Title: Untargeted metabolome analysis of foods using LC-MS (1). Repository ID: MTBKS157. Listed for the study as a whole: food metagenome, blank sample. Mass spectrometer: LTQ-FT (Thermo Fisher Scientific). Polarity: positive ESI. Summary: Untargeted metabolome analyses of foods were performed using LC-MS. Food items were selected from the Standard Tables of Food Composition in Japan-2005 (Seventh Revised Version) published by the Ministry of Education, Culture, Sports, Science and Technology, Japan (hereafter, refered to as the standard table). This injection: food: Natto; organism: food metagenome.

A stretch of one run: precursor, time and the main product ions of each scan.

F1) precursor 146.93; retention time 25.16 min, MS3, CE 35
Strong (30-100%): m/z 129.9678

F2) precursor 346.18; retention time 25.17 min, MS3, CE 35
Strong (30-100%): m/z 327.9909 299.9800
Medium (10-30%): m/z 318.2245 252.0723
Weak (0-10%): m/z 329.1433 301.0110 270.0081 247.0948

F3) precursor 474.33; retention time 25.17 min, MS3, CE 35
Strong (30-100%): m/z 457.0923 456.1862 429.2592 375.2346 328.0028
Medium (10-30%): m/z 439.2064 438.1155 426.1143 344.9102
Weak (0-10%): m/z 451.9710

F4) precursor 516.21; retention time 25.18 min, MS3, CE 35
Strong (30-100%): m/z 498.3420 346.1724
Medium (10-30%): m/z 328.2033
Weak (0-10%): m/z 481.3624 480.3721 470.2635 329.1891

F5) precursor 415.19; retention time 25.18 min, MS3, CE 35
Strong (30-100%): m/z 397.1717 387.1402 369.2187 302.1354
Medium (10-30%): m/z 340.1176 216.9885
Weak (0-10%): m/z 398.1755 300.1997 245.0594 171.0079

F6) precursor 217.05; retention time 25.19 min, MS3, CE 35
Strong (30-100%): m/z 199.0992 69.8920
Medium (10-30%): m/z 130.0245
Weak (0-10%): m/z 115.9942

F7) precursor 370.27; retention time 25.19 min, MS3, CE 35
Strong (30-100%): m/z 271.2751 253.2276 225.2055 198.9825
Medium (10-30%): m/z 352.1764 238.9876 224.0525
Weak (0-10%): m/z 326.6005 257.2616 200.1477

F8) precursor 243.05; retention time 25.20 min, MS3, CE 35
Strong (30-100%): m/z 215.1455
Weak (0-10%): m/z 197.2270 86.0386

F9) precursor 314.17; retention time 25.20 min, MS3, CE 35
Strong (30-100%): m/z 243.0557 185.0427
Medium (10-30%): m/z 157.1900
Weak (0-10%): m/z 296.2546 201.0281

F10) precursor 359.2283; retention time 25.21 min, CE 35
Strong (30-100%): m/z 270.1510 199.0577 147.0328
Medium (10-30%): m/z 341.1421 171.0847 161.0057 129.9626
Weak (0-10%): m/z 335.3168 228.1728 129.0862

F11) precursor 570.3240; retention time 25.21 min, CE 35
Strong (30-100%): m/z 358.1786
Weak (0-10%): m/z 341.2934 226.0581

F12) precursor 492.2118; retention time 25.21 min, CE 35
Strong (30-100%): m/z 474.1864 393.1532 346.1487 327.9928 318.1046
Medium (10-30%): m/z 483.2293 475.2900 456.2454 278.1610 270.1523

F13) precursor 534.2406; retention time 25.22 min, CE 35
Strong (30-100%): m/z 516.2147 415.1823 364.1992
Medium (10-30%): m/z 397.1659 387.2166 346.2322
Weak (0-10%): m/z 498.2980 369.2117 315.2492 245.0885

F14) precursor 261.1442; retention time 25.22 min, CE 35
Strong (30-100%): m/z 243.1335
Weak (0-10%): m/z 148.0448

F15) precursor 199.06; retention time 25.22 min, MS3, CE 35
Strong (30-100%): m/z 171.0882

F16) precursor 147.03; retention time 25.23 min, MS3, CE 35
Strong (30-100%): m/z 129.9253

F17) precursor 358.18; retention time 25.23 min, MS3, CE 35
Strong (30-100%): m/z 341.1765 226.0952
Weak (0-10%): m/z 340.1737 261.1304

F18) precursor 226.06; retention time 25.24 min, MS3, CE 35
Strong (30-100%): m/z 198.1647 69.9242
Medium (10-30%): m/z 181.7418
Weak (0-10%): m/z 208.9698

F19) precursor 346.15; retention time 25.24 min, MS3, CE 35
Strong (30-100%): m/z 328.0420 299.9684
Medium (10-30%): m/z 328.9617 318.1971 251.9934
Weak (0-10%): m/z 301.0363

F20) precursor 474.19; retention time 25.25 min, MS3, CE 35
Strong (30-100%): m/z 457.2545 456.2939 429.1159 328.0683
Medium (10-30%): m/z 375.0298 355.4861 345.3081
Weak (0-10%): m/z 299.8080 245.8330 147.0056

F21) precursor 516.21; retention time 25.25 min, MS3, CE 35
Strong (30-100%): m/z 498.2180 346.2231
Medium (10-30%): m/z 328.1293
Weak (0-10%): m/z 499.3576 481.3566 480.1833 470.0951 415.2792 385.1547 329.1927

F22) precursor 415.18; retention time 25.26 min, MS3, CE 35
Strong (30-100%): m/z 397.1241 387.1952 369.2219 302.1261
Medium (10-30%): m/z 340.1449 217.1148
Weak (0-10%): m/z 398.2997 244.9724 170.9072

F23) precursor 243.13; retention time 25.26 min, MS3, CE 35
Strong (30-100%): m/z 225.0175 197.0547
Medium (10-30%): m/z 131.9842

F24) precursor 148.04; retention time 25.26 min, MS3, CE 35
Strong (30-100%): m/z 129.9261
Medium (10-30%): m/z 101.9890

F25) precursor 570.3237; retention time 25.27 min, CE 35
Strong (30-100%): m/z 358.1777
Weak (0-10%): m/z 226.0645

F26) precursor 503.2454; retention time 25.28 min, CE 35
Strong (30-100%): m/z 485.2874 356.1374
Medium (10-30%): m/z 486.3249 333.1770 328.1044 285.1775
Weak (0-10%): m/z 468.2490 339.2161

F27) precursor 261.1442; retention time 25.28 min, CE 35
Strong (30-100%): m/z 243.0859
Medium (10-30%): m/z 148.0518
Weak (0-10%): m/z 251.8084 85.9503

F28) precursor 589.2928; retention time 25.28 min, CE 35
Strong (30-100%): m/z 458.2501
Weak (0-10%): m/z 572.3790 571.4193 476.2802 441.3232 386.3139 361.3593

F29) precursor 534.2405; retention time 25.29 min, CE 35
Strong (30-100%): m/z 516.2685 415.2498 364.2204
Medium (10-30%): m/z 387.2266 346.2748
Weak (0-10%): m/z 525.0677 498.2869 397.1942 369.1203 245.1548

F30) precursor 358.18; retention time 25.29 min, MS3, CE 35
Strong (30-100%): m/z 341.2109 226.0232
Weak (0-10%): m/z 340.3220 261.1850 198.1659

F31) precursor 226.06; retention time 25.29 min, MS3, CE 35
Strong (30-100%): m/z 198.1350
Medium (10-30%): m/z 208.9625 157.2650

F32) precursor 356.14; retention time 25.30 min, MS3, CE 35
Strong (30-100%): m/z 339.1609 328.2059
Medium (10-30%): m/z 338.2338 285.1526 243.1188 242.1269 185.9643
Weak (0-10%): m/z 311.2155 228.1736

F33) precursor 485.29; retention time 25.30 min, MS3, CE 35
Strong (30-100%): m/z 468.3186 467.3613 450.3684 354.1133
Medium (10-30%): m/z 457.3429 372.2646 338.3327 315.2119 297.8669 293.1708

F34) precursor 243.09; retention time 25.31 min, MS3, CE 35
Strong (30-100%): m/z 224.9959 197.0778
Medium (10-30%): m/z 131.9934

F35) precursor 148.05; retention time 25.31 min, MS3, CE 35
Strong (30-100%): m/z 129.9228
Medium (10-30%): m/z 101.9431
Weak (0-10%): m/z 131.1244

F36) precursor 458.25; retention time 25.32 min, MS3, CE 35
Strong (30-100%): m/z 441.3838 386.2809
Medium (10-30%): m/z 369.3240 360.3405 343.2449 286.2485
Weak (0-10%): m/z 440.6053 399.3005 326.1868 269.1994

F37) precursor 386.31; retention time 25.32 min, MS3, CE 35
Strong (30-100%): m/z 369.2805 368.3133 343.3582 314.4007
Medium (10-30%): m/z 271.0067 254.1717
Weak (0-10%): m/z 334.4244 325.9810 272.3005 212.2187

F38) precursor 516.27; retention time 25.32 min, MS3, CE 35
Strong (30-100%): m/z 498.3052 346.2506 328.1802
Weak (0-10%): m/z 499.3716 481.2715 480.2979 415.2191 366.9811 329.3011

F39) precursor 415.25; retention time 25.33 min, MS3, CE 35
Strong (30-100%): m/z 397.1248 387.2307 302.1242
Medium (10-30%): m/z 369.1753 340.3107 217.0775
Weak (0-10%): m/z 398.2392 245.0359 199.0959 143.1133

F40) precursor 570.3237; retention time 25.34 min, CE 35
Strong (30-100%): m/z 358.1791
Weak (0-10%): m/z 226.0887

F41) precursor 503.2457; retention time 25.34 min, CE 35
Strong (30-100%): m/z 485.1680 356.1528
Medium (10-30%): m/z 486.2656 333.2291 328.2526 285.1578
Weak (0-10%): m/z 468.1948 467.2435 339.2209

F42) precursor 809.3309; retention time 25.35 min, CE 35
Strong (30-100%): m/z 791.3843 545.4341
Medium (10-30%): m/z 773.3683 662.4517 644.4379 373.2203
Weak (0-10%): m/z 792.4454 646.2728 544.7886 380.0786

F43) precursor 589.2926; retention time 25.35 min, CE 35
Strong (30-100%): m/z 458.2695
Weak (0-10%): m/z 572.5245 571.4006 476.3563 441.3053 386.3138 361.4008

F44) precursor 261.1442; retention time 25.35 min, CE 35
Strong (30-100%): m/z 243.0792
Medium (10-30%): m/z 147.9490

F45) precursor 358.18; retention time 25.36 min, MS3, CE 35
Strong (30-100%): m/z 341.1630 226.0560
Weak (0-10%): m/z 340.1764 261.1446 198.1548

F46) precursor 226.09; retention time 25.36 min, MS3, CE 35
Strong (30-100%): m/z 198.1925 69.9181
Medium (10-30%): m/z 209.0685 156.7280 129.2351
Weak (0-10%): m/z 115.0356

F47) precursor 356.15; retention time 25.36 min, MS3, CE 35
Strong (30-100%): m/z 339.2732 338.3772 328.1935 285.1307 243.1042
Medium (10-30%): m/z 311.1859 242.1143 228.0988
Weak (0-10%): m/z 186.0244 171.1103

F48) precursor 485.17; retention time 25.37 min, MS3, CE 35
Strong (30-100%): m/z 468.1397 467.2534 450.1844 354.2431 338.1876
Medium (10-30%): m/z 457.3262 451.1231 440.2807 439.0891 267.2190

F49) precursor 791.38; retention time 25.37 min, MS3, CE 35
Strong (30-100%): m/z 773.3345 656.3436 644.3126
Medium (10-30%): m/z 774.3951 627.3474 626.3433 609.3297 509.2988 491.3447 373.2266

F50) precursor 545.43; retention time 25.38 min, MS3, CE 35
Strong (30-100%): m/z 527.1741 510.3668 492.2287 398.2751 381.1794 380.1946 373.3500
Medium (10-30%): m/z 528.1815 509.2540 268.9899

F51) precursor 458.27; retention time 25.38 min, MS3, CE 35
Strong (30-100%): m/z 441.3786 386.2993
Medium (10-30%): m/z 440.5418 369.2462 360.3249 343.2122 286.2686 269.0934
Weak (0-10%): m/z 399.3243 241.0991

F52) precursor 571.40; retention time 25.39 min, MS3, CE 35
Strong (30-100%): m/z 554.4243 553.5261 458.2567 441.2880 369.2784
Medium (10-30%): m/z 466.5487 440.3582 352.3401 272.3131 254.7318

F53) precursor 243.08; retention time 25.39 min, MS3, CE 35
Strong (30-100%): m/z 224.9895 197.0934
Weak (0-10%): m/z 132.0088

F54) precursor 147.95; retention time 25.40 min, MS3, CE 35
Strong (30-100%): m/z 129.9849
Medium (10-30%): m/z 101.9204

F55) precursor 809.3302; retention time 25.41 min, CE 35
Strong (30-100%): m/z 791.3675 644.3389 545.2314
Medium (10-30%): m/z 773.3947 662.3474 373.2710
Weak (0-10%): m/z 792.3373 774.4683 646.4289 380.2231

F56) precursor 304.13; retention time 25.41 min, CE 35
Strong (30-100%): m/z 286.1067 154.9139
Medium (10-30%): m/z 287.1493 257.9524 229.0115 214.9975 126.9137
Weak (0-10%): m/z 268.0706 247.1626 156.1346

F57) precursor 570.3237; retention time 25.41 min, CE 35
Strong (30-100%): m/z 358.1897
Medium (10-30%): m/z 359.3033
Weak (0-10%): m/z 226.1608

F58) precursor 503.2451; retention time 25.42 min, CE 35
Strong (30-100%): m/z 485.3352 356.1110
Medium (10-30%): m/z 486.3092 484.6624 333.1962 328.2265 285.1191
Weak (0-10%): m/z 468.2248 467.2842 354.1954

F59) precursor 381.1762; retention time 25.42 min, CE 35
Strong (30-100%): m/z 249.0125
Medium (10-30%): m/z 221.0585
Weak (0-10%): m/z 363.2204

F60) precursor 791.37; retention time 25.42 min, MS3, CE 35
Strong (30-100%): m/z 774.3996 773.3148 656.4340 644.4318
Medium (10-30%): m/z 638.4023 626.2890 609.3441 599.2706 509.3254 373.1575

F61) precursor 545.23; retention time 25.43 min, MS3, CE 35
Strong (30-100%): m/z 527.3751 510.4106 509.3596 492.1685 398.3264 381.2266 380.2173 373.2582
Medium (10-30%): m/z 528.2717 251.9532

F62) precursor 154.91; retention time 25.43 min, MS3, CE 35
Strong (30-100%): m/z 126.9632
Weak (0-10%): m/z 69.9242

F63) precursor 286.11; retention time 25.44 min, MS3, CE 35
Strong (30-100%): m/z 268.0468 215.1662 201.0249
Medium (10-30%): m/z 269.2225 258.1906 257.4986 211.0249 103.9183
Weak (0-10%): m/z 192.2112 155.1623

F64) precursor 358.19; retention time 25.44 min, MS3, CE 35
Strong (30-100%): m/z 341.2022 225.9893
Weak (0-10%): m/z 340.3958 261.1856 198.0786

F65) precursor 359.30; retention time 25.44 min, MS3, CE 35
Strong (30-100%): m/z 342.2425 227.1064 226.0556
Weak (0-10%): m/z 341.1255 262.1280

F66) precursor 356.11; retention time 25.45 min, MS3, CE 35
Strong (30-100%): m/z 339.2164 328.2130 243.0554
Medium (10-30%): m/z 338.2357 285.1176
Weak (0-10%): m/z 311.1367 241.8838 228.0305 186.0314 171.1106

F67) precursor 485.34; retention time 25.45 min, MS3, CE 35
Strong (30-100%): m/z 468.3305 467.3918 354.1706
Medium (10-30%): m/z 450.5169 439.3661 372.2076 356.1802 338.2580
Weak (0-10%): m/z 350.2038 267.2124

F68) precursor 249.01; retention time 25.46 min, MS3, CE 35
Strong (30-100%): m/z 221.0483

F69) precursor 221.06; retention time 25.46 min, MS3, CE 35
Strong (30-100%): m/z 177.0773 176.0338 120.0150
Medium (10-30%): m/z 203.0492 160.0713 100.9666
Weak (0-10%): m/z 185.8737 158.0851 131.9740

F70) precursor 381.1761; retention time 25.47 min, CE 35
Strong (30-100%): m/z 249.0093
Medium (10-30%): m/z 221.1313

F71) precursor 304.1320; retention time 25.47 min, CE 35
Strong (30-100%): m/z 154.9208
Medium (10-30%): m/z 287.1092 286.1932 257.9458 126.9139
Weak (0-10%): m/z 268.0381 259.0901 247.1070 215.0711 149.9735

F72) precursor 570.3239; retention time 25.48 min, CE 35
Strong (30-100%): m/z 358.2252
Medium (10-30%): m/z 359.1835

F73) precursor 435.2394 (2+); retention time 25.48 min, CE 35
Strong (30-100%): m/z 701.4269 588.3668 399.9594
Medium (10-30%): m/z 702.4809 473.3307 426.5109
Weak (0-10%): m/z 589.3758 397.2983 351.3727 342.3392

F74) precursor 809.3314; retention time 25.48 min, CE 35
Strong (30-100%): m/z 791.4135 545.2514
Medium (10-30%): m/z 790.4924 773.3408 662.1778 644.2652 373.2142
Weak (0-10%): m/z 792.4443 774.3026 380.0580

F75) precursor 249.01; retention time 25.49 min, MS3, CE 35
Strong (30-100%): m/z 221.1762

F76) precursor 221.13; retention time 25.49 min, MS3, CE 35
Strong (30-100%): m/z 176.9981 176.0044 119.9845 100.9620
Medium (10-30%): m/z 203.1285 159.9654 158.1257
Weak (0-10%): m/z 186.0300 132.1650

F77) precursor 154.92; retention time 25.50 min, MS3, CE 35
Strong (30-100%): m/z 126.9860
Weak (0-10%): m/z 69.9454

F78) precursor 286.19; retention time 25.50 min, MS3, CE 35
Strong (30-100%): m/z 269.1602 268.1144 257.8722 215.1933 201.0413
Medium (10-30%): m/z 240.1361 223.2002 209.9527 173.0591 103.9565

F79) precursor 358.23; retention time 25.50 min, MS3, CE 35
Strong (30-100%): m/z 341.2725 226.0292
Weak (0-10%): m/z 340.4007 261.1118 198.1501

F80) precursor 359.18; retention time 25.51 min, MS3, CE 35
Strong (30-100%): m/z 342.1793 227.0588 226.0307
Medium (10-30%): m/z 341.3153
Weak (0-10%): m/z 262.1620 244.0501

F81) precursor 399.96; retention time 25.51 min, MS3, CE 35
Strong (30-100%): m/z 390.8119 326.2584 211.0936 183.0976
Medium (10-30%): m/z 391.4700 244.1666 184.0481
Weak (0-10%): m/z 356.6788 199.1321 142.9421

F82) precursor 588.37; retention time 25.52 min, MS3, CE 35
Strong (30-100%): m/z 473.4290 244.2181
Medium (10-30%): m/z 571.3380 327.2065
Weak (0-10%): m/z 570.5209 372.2768 345.1219 291.8004 283.0538

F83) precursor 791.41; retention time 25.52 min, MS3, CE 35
Strong (30-100%): m/z 773.4192 656.3035 644.4853 626.4801
Medium (10-30%): m/z 662.4053 609.3754 509.3300 491.1982 380.1288 373.3633

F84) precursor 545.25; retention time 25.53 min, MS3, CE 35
Strong (30-100%): m/z 527.0822 510.3573 398.2401 381.2381 380.1752 373.3392
Medium (10-30%): m/z 509.6754 492.4739 352.0471 252.0784

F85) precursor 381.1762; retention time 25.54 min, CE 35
Strong (30-100%): m/z 249.0349
Medium (10-30%): m/z 221.0988

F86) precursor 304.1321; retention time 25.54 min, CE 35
Strong (30-100%): m/z 154.9582
Medium (10-30%): m/z 287.1862 286.0092 126.9996
Weak (0-10%): m/z 268.2068 257.9039 247.2070 215.1198 149.9560 103.9492

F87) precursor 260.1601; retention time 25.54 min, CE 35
Strong (30-100%): m/z 243.1049 242.1177

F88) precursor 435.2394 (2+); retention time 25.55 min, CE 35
Strong (30-100%): m/z 701.4563 588.3522 399.9318
Medium (10-30%): m/z 702.4161 589.4116 473.3690 426.4102 397.3867 351.2903
Weak (0-10%): m/z 168.9281

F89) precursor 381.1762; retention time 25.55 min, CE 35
Strong (30-100%): m/z 250.0134 249.0084
Medium (10-30%): m/z 222.0900 221.0851
Weak (0-10%): m/z 364.0990 277.0888 133.0570

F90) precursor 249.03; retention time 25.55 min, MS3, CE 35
Strong (30-100%): m/z 221.1480

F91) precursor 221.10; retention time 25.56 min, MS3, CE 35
Strong (30-100%): m/z 177.0712 176.0240 120.0333 100.9848
Medium (10-30%): m/z 203.0639 160.1032 131.9322
Weak (0-10%): m/z 186.1447 158.0435

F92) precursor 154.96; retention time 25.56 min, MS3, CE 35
Strong (30-100%): m/z 126.9230

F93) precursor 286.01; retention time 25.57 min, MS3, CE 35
Strong (30-100%): m/z 268.0950 257.9012 257.1718 201.2019
Medium (10-30%): m/z 269.0513 240.2147 223.1415 104.0230
Weak (0-10%): m/z 248.6422 238.1099

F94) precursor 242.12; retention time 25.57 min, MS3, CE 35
Strong (30-100%): m/z 196.0700

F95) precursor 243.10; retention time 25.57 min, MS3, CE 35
Strong (30-100%): m/z 225.0503 197.0312
Medium (10-30%): m/z 196.3869
Weak (0-10%): m/z 132.0355

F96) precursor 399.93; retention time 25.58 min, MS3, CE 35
Strong (30-100%): m/z 390.9968 211.0946 183.1410
Medium (10-30%): m/z 382.3855 326.1833 244.1445 184.1403
Weak (0-10%): m/z 391.6813 388.8914 211.7775

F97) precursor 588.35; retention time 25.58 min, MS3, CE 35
Strong (30-100%): m/z 473.4342 244.1564
Medium (10-30%): m/z 570.4956 372.3485 345.2826
Weak (0-10%): m/z 571.3486 553.3950 327.2968 283.2622 227.1111

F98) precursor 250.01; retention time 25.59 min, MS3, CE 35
Strong (30-100%): m/z 222.1533
Medium (10-30%): m/z 221.2541

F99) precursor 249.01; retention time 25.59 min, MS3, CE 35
Strong (30-100%): m/z 221.0673

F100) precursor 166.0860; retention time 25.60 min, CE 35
Strong (30-100%): m/z 120.0625
Weak (0-10%): m/z 148.9863
